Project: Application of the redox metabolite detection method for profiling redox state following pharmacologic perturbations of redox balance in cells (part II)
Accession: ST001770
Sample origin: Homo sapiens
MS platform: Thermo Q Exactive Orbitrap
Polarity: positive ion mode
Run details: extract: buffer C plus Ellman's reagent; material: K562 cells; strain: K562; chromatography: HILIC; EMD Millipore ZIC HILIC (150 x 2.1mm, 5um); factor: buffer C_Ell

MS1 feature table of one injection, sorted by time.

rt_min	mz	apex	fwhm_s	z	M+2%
0.17	75.102	1.4e5	51	-	-
0.19	135.080	5.5e4	12	-	-
0.27	141.091	5.8e4	58	-	-
0.27	294.227	5.3e4	18	-	-
0.37	214.252	5.2e4	33	-	-
0.37	145.141	5.2e4	76	-	-
0.37	283.174	5.2e4	60	-	-
0.39	144.982	3.4e5	92	-	-
0.39	149.013	5.1e4	55	-	-
0.39	115.075	4.9e4	18	-	-
0.39	144.174	4.9e4	46	-	-
0.42	119.085	1.2e5	36	-	-
0.44	290.268	5.0e4	46	-	-
0.47	74.113	2.0e5	27	-	-
0.47	177.044	4.9e4	25	-	-
0.47	400.096	4.8e4	18	-	-
0.49	400.305	5.9e4	39	-	-
0.49	533.387	5.3e4	34	-	-
0.49	372.100	4.9e4	39	-	-
0.52	634.450	5.1e4	33	-	-
0.52	429.320	4.9e4	19	-	-
0.54	113.107	9.7e5	12	-	-
0.54	337.295	6.8e4	66	-	-
0.54	172.097	4.5e4	41	-	-
0.57	144.927	5.6e5	24	-	-
0.64	304.175	4.5e4	22	-	-
0.66	300.264	4.9e4	52	-	-
0.69	146.980	1.6e5	85	-	-
0.69	335.868	5.1e4	39	-	-
0.69	179.063	4.8e4	31	-	-
0.71	107.967	6.8e4	33	-	-
0.71	209.164	4.6e4	32	-	-
0.74	229.199	4.6e4	21	-	-
0.76	262.179	4.6e4	19	-	-
0.79	97.991	4.6e4	55	-	-
0.81	210.181	1.8e5	32	-	-
0.81	200.863	9.7e4	44	-	-
0.81	269.866	5.5e4	28	-	-
0.81	400.243	5.3e4	40	-	-
0.84	184.889	2.4e5	52	-	-
0.84	247.884	6.2e4	26	-	-
0.84	215.157	5.0e4	18	-	-
0.84	150.026	4.7e4	55	-	-
0.86	383.399	5.6e4	52	-	-
0.89	162.907	1.5e5	39	-	-
0.91	306.826	4.6e4	21	-	-
1.01	119.085	1.2e5	37	-	-
1.05	493.407	4.5e4	35	-	-
1.09	224.881	1.4e5	52	-	-
1.09	502.372	4.6e4	41	-	-
1.20	220.133	4.9e4	74	-	-
1.23	194.140	4.8e4	15	-	-
1.31	74.089	4.7e4	17	-	-
1.34	102.091	6.0e4	22	-	-
1.34	252.025	5.2e4	28	-	-
1.34	193.133	5.0e4	20	-	-
1.34	171.185	4.9e4	17	-	-
1.34	101.060	4.5e4	13	-	-
1.38	362.022	5.4e4	22	-	-
1.38	200.164	5.2e4	11	-	-
1.38	228.123	4.9e4	17	-	-
1.38	287.221	4.7e4	15	-	-
1.41	257.152	6.4e4	20	-	-
1.41	253.179	4.6e4	20	-	-
1.45	237.196	6.3e5	48	1	-
1.45	344.227	7.5e4	13	-	-
1.45	383.399	6.0e4	26	-	-
1.45	340.881	5.4e4	28	-	-
1.45	187.180	5.3e4	11	-	-
1.45	356.855	5.2e4	15	-	-
1.45	410.185	4.8e4	22	-	-
1.49	74.102	7.5e4	17	-	-
1.49	169.170	5.0e4	11	-	-
1.52	236.221	6.2e4	24	-	-
1.52	128.107	4.8e4	9	-	-
1.52	123.117	4.6e4	17	-	-
1.56	74.098	5.4e5	20	-	-
1.56	74.098	4.0e5	11	-	-
1.63	632.474	8.9e5	9	-	-
1.63	632.225	8.8e5	9	-	-
1.63	817.943	8.5e5	9	-	-
1.63	617.713	8.4e5	9	-	-
1.63	878.631	7.5e5	9	-	-
1.63	926.685	7.5e5	11	-	-
1.63	752.553	7.5e5	28	-	-
1.63	538.518	7.4e5	11	-	-
1.63	903.395	6.8e5	9	-	-
1.63	836.953	6.3e5	9	-	-
1.63	856.580	6.3e5	9	1	-
1.63	788.541	5.6e5	11	-	-
1.63	675.509	5.6e5	13	-	-
1.63	625.517	5.4e5	11	-	-
1.63	661.496	5.3e5	9	-	-
1.63	646.735	5.0e5	11	-	-
1.63	610.182	4.7e5	9	-	-
1.67	740.519	1.0e6	19	1	-
1.67	805.507	1.0e6	13	-	-
1.67	279.158	9.5e5	13	-	-
1.67	690.505	9.3e5	26	-	-
1.67	93.065	8.9e5	9	-	-
1.67	684.200	8.8e5	9	-	-
1.67	777.509	8.6e5	11	-	-
1.67	93.063	8.5e5	9	-	-
1.67	955.707	8.4e5	9	2	-
1.67	89.840	8.1e5	13	-	-
1.67	702.537	7.1e5	11	-	-
1.67	96.068	7.1e5	9	-	-
1.67	89.842	6.5e5	15	-	-
1.67	87.947	5.9e5	11	-	-
1.67	91.392	5.9e5	9	-	-
1.67	94.507	5.9e5	11	-	-
1.67	738.503	5.5e5	17	-	-
1.67	96.066	5.4e5	11	-	-
1.67	838.625	5.3e5	28	-	-
1.67	858.593	4.8e5	11	-	-
1.67	512.414	4.8e5	9	-	-
1.67	91.391	4.7e5	11	-	-
1.67	89.617	4.6e5	11	-	-
1.67	461.325	4.2e5	9	-	-
1.67	94.505	4.1e5	15	-	-
1.67	82.950	4.0e5	11	-	-
1.67	87.946	4.0e5	11	-	-
1.67	82.730	3.7e5	15	-	-
1.67	89.618	3.7e5	11	-	-
1.67	96.178	3.7e5	11	-	-
1.67	92.732	3.1e5	11	-	-
1.70	664.525	9.8e5	13	-	-
1.70	860.612	8.8e5	15	-	-
1.70	770.564	7.9e5	17	-	-
1.70	408.367	6.7e5	11	-	-
1.70	830.565	5.7e5	13	-	-
1.70	489.356	5.4e5	13	-	-
1.70	700.525	5.1e5	13	-	-
1.70	87.175	4.9e5	13	-	-
1.70	694.562	4.8e5	17	-	-
1.70	452.393	4.5e5	11	-	-
1.70	87.174	4.3e5	9	-	-
1.70	81.617	4.1e5	13	-	-
1.70	816.588	3.8e5	15	-	-
1.70	81.169	3.1e5	9	-	-
1.74	791.572	9.2e5	13	-	-
1.74	78.502	8.5e5	17	-	-
1.74	84.732	8.0e5	21	-	-
1.74	842.658	7.4e5	30	-	-
1.74	774.559	6.5e5	11	-	-
1.74	82.954	5.3e5	17	-	-
1.74	87.623	5.3e5	19	-	-
1.74	863.632	5.2e5	17	-	-
1.74	822.631	4.5e5	26	-	-
1.74	364.341	4.5e5	11	-	-
1.74	723.510	4.1e5	13	-	-
1.74	87.621	4.0e5	17	-	-
1.74	81.616	3.7e5	13	-	-
1.74	796.580	3.7e5	13	-	-
1.74	82.731	3.4e5	19	-	-
1.74	83.066	3.1e5	11	-	-
1.74	78.286	3.1e5	15	-	-
1.74	78.284	2.8e5	15	-	-
1.74	83.067	2.7e5	15	-	-
1.77	689.557	9.7e5	19	-	-
1.77	729.588	9.4e5	21	-	-
1.77	692.520	9.1e5	15	-	-
1.77	742.535	7.8e5	21	-	-
1.77	84.730	7.6e5	21	-	-
1.77	82.955	6.2e5	13	-	-
1.77	125.000	6.1e5	19	-	-
1.77	771.568	5.2e5	15	-	-
1.77	190.145	4.5e5	17	-	-
1.77	369.350	3.9e5	13	-	-
1.77	81.729	2.4e5	15	-	-
1.77	356.278	2.4e5	13	-	-
1.81	570.354	7.9e5	13	-	-
1.81	78.174	7.4e5	23	-	-
1.81	502.039	7.1e5	11	-	-
1.81	459.992	7.1e5	8	-	-
1.81	425.009	7.0e5	11	-	-
1.81	409.178	6.6e5	8	-	-
1.81	401.340	6.6e5	15	-	-
1.81	78.173	6.3e5	19	-	-
1.81	332.205	5.8e5	11	-	-
1.81	726.537	5.5e5	19	-	-
1.81	526.376	5.4e5	13	-	-
1.81	550.385	5.3e5	13	-	-
1.81	446.991	4.6e5	8	-	-
1.81	88.075	4.2e5	11	-	-
1.81	144.138	4.1e5	80	-	-
1.81	356.351	4.0e5	19	-	-
1.81	839.628	3.3e5	11	-	-
1.81	536.164	3.2e5	11	-	-
1.81	577.516	3.1e5	8	-	-
1.81	219.195	2.7e5	11	-	-
1.84	568.338	8.6e5	15	-	-
1.84	456.051	6.5e5	8	-	-
1.84	316.320	6.4e5	13	-	-
1.84	237.195	5.2e5	75	-	-
1.84	360.179	4.9e5	11	-	-
1.84	737.579	4.3e5	17	-	-
1.84	466.328	4.0e5	19	-	-
1.84	524.297	3.6e5	11	-	-
1.84	382.294	3.4e5	8	-	-
